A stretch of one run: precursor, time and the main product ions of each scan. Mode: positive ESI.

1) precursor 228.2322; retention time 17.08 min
top (>50%):
210.1046,211.1294
high (20-50%):
192.1545
mid (5-20%):
182.1104,193.2150,170.0625,169.1771,128.1520,183.0355,168.1487,146.9364,201.1145,186.1127,120.9643,115.9236,200.0943
low (<5%):
199.1839,143.9289,88.1139,130.0711,166.0838,187.0130,102.0576,196.1078,154.0841,55.0690,157.9545,151.0622

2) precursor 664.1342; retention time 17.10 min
top (>50%):
621.4552
high (20-50%):
646.3690,647.4661
mid (5-20%):
608.4961,183.9680,607.4919,518.3549,645.4346,629.4894,523.4870,479.4542,620.3898,604.3392
low (<5%):
619.4507,603.3174,618.6547,622.4149,498.2059,364.4145,579.2853,566.4979,602.4908,632.4531,548.4253,313.2794,366.1631,491.5256,583.1547

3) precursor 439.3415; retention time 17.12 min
top (>50%):
421.3214,422.3195,395.3141
high (20-50%):
394.3069,267.2610,381.2697,396.4218,379.2502
mid (5-20%):
393.4110,99.1132,397.3889,341.2712,376.3673,297.2407,173.0689,233.1115,365.3087,324.9710,123.0525,299.1698,268.3044,403.4097,109.1367,210.9339,307.1551,327.2336,285.3410,151.1227

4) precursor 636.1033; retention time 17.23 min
top (>50%):
184.0733
mid (5-20%):
127.0755,573.0710
low (<5%):
109.0649,185.0766,99.0442

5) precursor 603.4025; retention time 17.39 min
top (>50%):
545.3637
high (20-50%):
518.3392
mid (5-20%):
544.3142,585.5369,543.4500
low (<5%):
546.1898,319.3404,263.2301,586.5477,540.3380,465.3410,265.2199,499.3291,500.2252,505.3798

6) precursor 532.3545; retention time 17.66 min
top (>50%):
487.3120
high (20-50%):
431.2370,391.2873
mid (5-20%):
515.4222
low (<5%):
514.4166,488.1627,469.3953,473.2626

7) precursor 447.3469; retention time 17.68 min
top (>50%):
289.0404,141.0117,431.0800
high (20-50%):
307.2108,429.3134
mid (5-20%):
85.0662,99.1223,430.2717,402.3318,384.2620,148.9588
low (<5%):
342.1235,391.2173,389.3520,343.0724,163.0399,388.1610,432.2143,403.3008,309.2373

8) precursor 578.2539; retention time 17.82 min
top (>50%):
560.2630
high (20-50%):
322.0000,437.3210
mid (5-20%):
488.3276,518.4421,520.4247
low (<5%):
267.9770,570.0530,184.0924,561.2682,294.0415,517.4862,519.3856,501.3125

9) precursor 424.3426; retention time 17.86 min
top (>50%):
365.2975
high (20-50%):
407.4405
mid (5-20%):
263.2403,406.2782,379.3710,245.2217,366.3617
low (<5%):
361.3369,189.1794

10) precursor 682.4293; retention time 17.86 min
top (>50%):
184.0731
mid (5-20%):
104.1072,497.3902,341.3056,254.9405,230.0553,416.6768,292.3393
low (<5%):
242.8510,629.0521,125.8725,351.8800,667.9079,109.0326,164.1074,336.0576,134.9679

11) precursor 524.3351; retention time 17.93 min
top (>50%):
183.9991,506.3696
mid (5-20%):
505.3800,185.0090,185.9898,478.3408
low (<5%):
339.2566,479.3396,496.4399,461.2724,507.2050,515.5714

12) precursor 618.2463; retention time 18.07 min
top (>50%):
574.4442
high (20-50%):
600.3475,225.9537,478.3719
mid (5-20%):
601.3717,558.3268,559.4318,477.4470,306.0090,184.0040,573.4869
low (<5%):
475.2192,555.4515,516.4064,575.3233,599.6913,557.4235,341.2505,346.0776,289.0169,344.0636,500.3637

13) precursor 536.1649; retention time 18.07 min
top (>50%):
299.0618,281.0512,415.0367,149.0448
mid (5-20%):
344.9760,359.0288,341.0179,167.0554,221.0842,223.0633,503.1069,184.0733,239.0947
low (<5%):
326.9657,147.0657,104.1070,225.0426

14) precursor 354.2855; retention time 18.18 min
top (>50%):
103.0523,175.0774
high (20-50%):
337.2439
mid (5-20%):
336.3538,309.1767
low (<5%):
267.0824,319.2995

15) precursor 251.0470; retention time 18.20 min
top (>50%):
233.0763
high (20-50%):
215.1735,174.9454
mid (5-20%):
123.0985,205.1265,193.1942,117.0829,191.0770,153.1419,125.0014,187.0279,209.1024,135.0359,155.1283,207.0703,151.1194,141.1512
low (<5%):
127.0120,179.0280,181.0867,195.1250,139.1272,133.0520,189.1734,149.0578,57.0694,177.0322,183.1133

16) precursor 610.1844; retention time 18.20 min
top (>50%):
184.0731,285.0095,355.0695
high (20-50%):
221.0839,149.0447,299.0616,281.0509
mid (5-20%):
400.9840,239.0946,266.9987,344.9760,418.9948,167.0553,415.0372
low (<5%):
425.3260,225.0428,185.0764,124.9997,147.0653,203.0075,326.9652,268.9781,100.1124

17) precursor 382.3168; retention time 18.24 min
top (>50%):
103.0229
high (20-50%):
364.2128,175.1034,337.1916,365.2774
mid (5-20%):
319.3111,346.1850,322.2432,324.1390
low (<5%):
347.2257,336.1815,297.0662,350.2212,277.1892,339.0933,307.2798,341.1372,172.1196,184.0805,321.2450,251.2676,279.0630,155.0627,269.1791,309.1443,308.2876,255.2485,243.2119

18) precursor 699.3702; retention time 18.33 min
top (>50%):
681.3557
high (20-50%):
640.3019,641.4102,639.4471
mid (5-20%):
636.4442,682.4314,617.2845,184.0602,601.5422,667.5044,612.3888,514.4442,625.4507,618.6448,518.3686,578.4642,654.3427,643.3804,548.6051,616.0851,471.0900,511.6179,655.3468,194.9866,539.4924,637.4968,367.3465,525.4526

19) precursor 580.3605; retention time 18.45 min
top (>50%):
184.0112
mid (5-20%):
439.3027,562.3486,535.3429
low (<5%):
517.4021

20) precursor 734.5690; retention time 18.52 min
top (>50%):
183.9966
mid (5-20%):
549.4963,716.4220,702.4849
low (<5%):
689.4617,717.4056,684.4017,671.4136,698.6606,593.5247,672.4902

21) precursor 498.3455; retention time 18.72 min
top (>50%):
480.3275
mid (5-20%):
183.9865,437.2126,453.2390,481.3398,435.2607,185.0137
low (<5%):
104.1197,186.0385,478.3770,440.2809,417.3023,438.1855

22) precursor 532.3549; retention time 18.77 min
top (>50%):
487.3042
high (20-50%):
391.3044,431.2237
mid (5-20%):
514.3901
low (<5%):
389.3117,469.3721,390.3289,515.3851,488.1399

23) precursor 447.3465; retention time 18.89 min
top (>50%):
289.0300,431.0982,141.0563
high (20-50%):
307.1793
mid (5-20%):
429.2624,430.4271,402.0176,384.2827,389.2405,149.0149,366.3421,411.3576
low (<5%):
387.2601,308.2617,405.1775,432.1990,404.4291,253.1718,293.2709,306.1514,388.2331,316.2190,277.2210

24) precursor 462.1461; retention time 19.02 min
top (>50%):
445.1539
high (20-50%):
444.4022
mid (5-20%):
399.2250,419.2713,417.2747,443.3750,308.2654
low (<5%):
402.3553,169.0792,381.3176,113.0931,339.1616,363.2564,357.0698

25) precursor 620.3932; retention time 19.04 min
top (>50%):
183.9911
high (20-50%):
602.2991,479.3916
mid (5-20%):
576.4752,603.4028,575.4650,560.2498,562.3088
low (<5%):
425.3445,557.4420,465.3779,522.3924,364.3270,584.1656,480.2627,539.3399,585.3673,521.1572,577.4252,561.4648,564.2983,185.1453,353.2060

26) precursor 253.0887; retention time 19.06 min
top (>50%):
235.1320,210.9842
high (20-50%):
217.1978,195.0352
mid (5-20%):
207.1680,197.1675,192.9345,169.0643,177.1469
low (<5%):
236.1432,123.1216,137.1089,153.1866,179.1230,155.0456,149.0506,135.1195,147.1071,83.0567

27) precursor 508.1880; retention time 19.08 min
top (>50%):
367.2844
high (20-50%):
223.0635
mid (5-20%):
299.0621,355.0699,281.0513,104.1069,297.0827,184.0731
low (<5%):
155.0113,149.0444,100.1133,339.2858,95.0862,385.3337,236.2614,97.1016,189.0054,252.7830,324.8287

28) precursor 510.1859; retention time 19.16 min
top (>50%):
184.0732
mid (5-20%):
104.1071,223.0635,357.0667,225.0592,301.0595,283.0487,255.2317
low (<5%):
281.0512,149.0452,299.0604,369.2912,100.1118,224.0633,300.0636

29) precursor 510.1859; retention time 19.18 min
top (>50%):
465.1093,447.1055
high (20-50%):
373.0783,464.3297
mid (5-20%):
299.0385,492.3331,148.9631,224.9910,223.0276,297.0110,371.1110,372.1061,446.2849
low (<5%):
166.9766,298.0586,184.0001,224.0147,151.0001,447.9172,168.9494,462.8780,167.9792

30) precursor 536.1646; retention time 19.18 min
top (>50%):
299.0621,281.0514,149.0450
high (20-50%):
415.0369,344.9764
mid (5-20%):
359.0290,221.0842,341.0178,167.0555,223.0638,326.9657,195.0031,185.1284,389.3534,239.0947,320.2952,173.0808,225.0431
low (<5%):
147.0657,176.9923,184.0734,341.3055,110.0966,355.0716,104.1073

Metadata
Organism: Mus musculus
MS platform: LTQ Orbitrap Velos Pro
Study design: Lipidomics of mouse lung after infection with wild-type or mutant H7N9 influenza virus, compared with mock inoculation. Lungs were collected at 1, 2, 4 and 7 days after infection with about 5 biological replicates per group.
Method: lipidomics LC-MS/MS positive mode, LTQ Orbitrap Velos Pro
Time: 4 days
Material: lung
Project: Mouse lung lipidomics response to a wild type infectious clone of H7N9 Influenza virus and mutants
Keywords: omics, lipidomics, H7N9
Repository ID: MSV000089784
